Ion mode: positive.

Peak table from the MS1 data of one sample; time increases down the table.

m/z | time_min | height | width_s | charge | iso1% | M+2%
130.004 | 4.00 | 1.8e1 | 2 | - | - | -
597.158 | 4.01 | 1.6e1 | 3 | - | - | -
117.937 | 4.01 | 8.1e0 | 5 | - | - | -
111.016 | 4.02 | 2.8e1 | 23 | - | - | -
442.118 | 4.02 | 2.3e1 | 2 | - | - | -
154.993 | 4.02 | 1.8e1 | 3 | - | - | -
102.015 | 4.02 | 1.7e1 | 5 | - | - | -
355.054 | 4.03 | 2.2e1 | 5 | - | - | -
110.017 | 4.03 | 1.2e1 | 12 | - | - | -
784.173 | 4.05 | 7.1e0 | 4 | - | - | -
665.063 | 4.06 | 3.9e1 | 3 | - | - | -
330.541 | 4.07 | 2.5e1 | 2 | - | - | -
589.118 | 4.07 | 1.9e1 | 2 | - | - | -
1154.215 | 4.07 | 1.2e1 | 3 | - | - | -
573.052 | 4.07 | 6.1e0 | 4 | - | - | -
561.027 | 4.07 | 6.1e0 | 3 | - | - | -
603.096 | 4.08 | 1.9e1 | 4 | - | - | -
310.039 | 4.08 | 1.9e1 | 4 | - | - | -
958.095 | 4.08 | 2.6e1 | 4 | - | - | -
728.199 | 4.08 | 1.0e1 | 3 | - | - | -
111.514 | 4.08 | 6.1e0 | 3 | - | - | -
727.184 | 4.09 | 4.5e1 | 4 | - | - | -
640.257 | 4.10 | 6.6e0 | 2 | - | - | -
422.056 | 4.11 | 2.6e1 | 3 | - | - | -
145.924 | 4.11 | 1.0e1 | 11 | - | - | -
701.081 | 4.12 | 3.3e1 | 4 | - | - | -
612.162 | 4.13 | 2.2e1 | 6 | - | - | -
111.019 | 4.14 | 2.6e1 | 6 | - | - | -
151.034 | 4.14 | 3.7e1 | 4 | - | - | -
112.015 | 4.15 | 1.3e1 | 3 | - | - | -
112.948 | 4.16 | 6.1e0 | 4 | - | - | -
619.053 | 4.17 | 4.2e1 | 3 | - | - | -
592.100 | 4.17 | 3.9e1 | 3 | 2 | 74 | -
1183.207 | 4.17 | 3.6e1 | 3 | - | - | -
158.002 | 4.17 | 2.9e1 | 7 | - | - | -
330.547 | 4.17 | 2.7e1 | 4 | - | - | -
588.114 | 4.18 | 2.0e1 | 3 | - | - | -
957.115 | 4.18 | 1.7e1 | 4 | - | - | -
620.049 | 4.18 | 1.4e1 | 3 | - | - | -
618.548 | 4.18 | 1.0e1 | 5 | - | - | -
